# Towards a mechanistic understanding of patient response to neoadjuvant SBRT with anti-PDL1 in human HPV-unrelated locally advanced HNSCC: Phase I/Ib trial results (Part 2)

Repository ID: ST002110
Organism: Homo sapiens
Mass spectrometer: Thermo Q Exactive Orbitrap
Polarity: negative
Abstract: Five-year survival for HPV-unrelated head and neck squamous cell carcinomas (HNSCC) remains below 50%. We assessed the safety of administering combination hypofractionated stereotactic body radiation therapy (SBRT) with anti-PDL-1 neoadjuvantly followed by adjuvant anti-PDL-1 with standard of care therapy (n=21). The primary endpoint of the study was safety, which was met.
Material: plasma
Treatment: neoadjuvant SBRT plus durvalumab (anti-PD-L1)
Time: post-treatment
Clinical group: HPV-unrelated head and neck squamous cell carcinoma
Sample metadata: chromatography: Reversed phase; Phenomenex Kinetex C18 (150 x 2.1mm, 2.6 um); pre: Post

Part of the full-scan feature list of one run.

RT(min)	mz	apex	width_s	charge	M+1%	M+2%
1.74	181.086	4.0e4	2	-	-	-
1.74	99.007	4.0e4	2	-	-	-
1.74	123.019	3.9e4	53	-	-	-
1.74	135.044	3.5e4	3	-	-	-
1.74	92.973	3.5e4	5	-	-	-
1.74	244.931	3.4e4	29	-	-	-
1.74	92.926	3.3e4	1	-	-	-
1.74	146.035	3.1e4	4	-	-	-
1.74	127.075	3.1e4	3	-	-	-
1.74	257.103	3.0e4	2	-	-	-
1.74	149.060	3.0e4	3	-	-	-
1.74	139.075	3.0e4	5	-	-	-
1.74	115.005	2.9e4	7	-	-	-
1.74	301.129	2.8e4	2	-	-	-
1.74	112.039	2.7e4	8	-	-	-
1.74	94.028	2.7e4	7	-	-	-
1.74	144.044	2.7e4	4	-	-	-
1.74	125.096	2.6e4	2	-	-	-
1.74	158.955	2.5e4	3	-	-	-
1.74	134.024	2.3e4	2	-	-	-
1.74	112.014	2.2e4	10	-	-	-
1.74	97.028	2.1e4	2	-	-	-
1.74	111.055	2.1e4	6	-	-	-
1.74	113.059	1.8e4	3	-	-	-
1.74	140.034	1.6e4	3	-	-	-
1.74	108.044	1.5e4	3	-	-	-
1.75	355.103	1.2e5	1	-	-	-
1.75	155.070	1.1e5	2	-	-	-
1.75	525.270	8.3e4	1	-	-	-
1.75	87.044	5.2e4	5	-	-	-
1.75	114.933	4.1e4	24	-	-	-
1.75	182.009	2.9e4	2	-	-	-
1.75	198.113	2.6e4	3	-	-	-
1.75	177.077	2.3e4	3	-	-	-
1.75	67.029	1.9e4	2	-	-	-
1.75	126.055	1.5e4	4	-	-	-
1.75	254.623	1.6e5	1	-	-	-
1.75	288.620	1.6e5	1	-	-	-
1.75	188.006	1.4e5	1	-	-	-
1.75	79.955	1.0e5	2	-	-	-
1.75	528.263	7.7e4	1	-	-	-
1.75	583.254	4.2e4	2	-	-	-
1.76	185.074	1.8e5	2	-	-	-
1.76	280.622	1.3e5	1	-	-	-
1.76	335.023	1.2e5	2	-	-	-
1.76	166.923	9.9e4	2	-	-	-
1.76	242.943	9.6e4	10	-	-	-
1.76	304.914	9.6e4	1	-	-	-
1.76	129.091	8.0e4	4	-	-	-
1.76	146.937	7.7e4	2	-	-	-
1.76	225.074	7.4e4	1	-	-	-
1.76	466.048	6.7e4	1	-	-	-
1.76	218.982	3.6e4	10	-	-	-
1.76	200.128	1.7e5	2	-	-	-
1.76	192.082	1.3e5	2	-	-	-
1.76	217.002	9.5e4	2	-	-	-
1.76	172.993	9.4e4	7	-	-	-
1.76	190.928	8.4e4	2	-	-	-
1.76	178.948	6.6e4	2	-	-	-
1.76	193.926	4.7e4	13	-	-	-
1.76	415.197	4.1e4	2	-	-	-
1.76	160.953	3.7e4	7	-	-	-
1.76	192.928	2.7e4	18	-	-	-
1.76	155.107	2.2e4	8	-	-	-
1.77	357.239	2.0e5	2	-	-	-
1.77	199.006	1.5e5	1	-	-	-
1.77	331.176	1.5e5	2	-	-	-
1.77	349.002	9.0e4	1	-	-	-
1.77	271.155	6.8e4	3	-	-	-
1.77	192.964	3.0e4	5	-	-	-
1.77	429.213	1.9e4	2	-	-	-
1.78	334.047	1.0e5	2	-	-	-
1.78	315.076	6.9e4	2	-	-	-
1.78	429.069	5.2e4	4	-	-	-
1.78	319.139	4.3e4	2	-	-	-
1.78	199.090	4.2e4	2	-	-	-
1.78	180.988	3.4e4	1	-	-	-
1.78	511.290	3.0e4	2	-	-	-
1.78	212.128	2.6e4	2	-	-	-
1.78	375.097	2.0e5	2	1	13	-
1.78	331.049	1.9e5	2	-	-	-
1.78	275.131	1.4e5	2	-	-	-
1.78	297.954	1.3e5	2	-	-	-
1.78	230.830	1.1e5	2	-	-	-
1.78	627.374	1.0e5	2	1	40	-
1.78	103.074	8.1e4	1	-	-	-
1.78	537.178	7.9e4	2	-	-	-
1.78	71.047	7.7e4	2	-	-	-
1.78	413.200	7.6e4	1	-	-	-
1.78	313.127	7.6e4	2	-	-	-
1.78	345.104	6.9e4	3	-	-	-
1.78	351.053	6.9e4	2	-	-	-
1.78	328.162	6.6e4	2	-	-	-
1.78	244.985	6.0e4	2	-	-	-
1.78	301.166	4.4e4	2	-	-	-
1.78	531.229	4.2e4	2	-	-	-
1.78	511.218	3.6e4	1	-	-	-
1.78	161.063	2.4e4	3	-	-	-
1.78	151.050	2.4e4	14	-	-	-
1.79	353.033	1.8e5	2	-	-	-
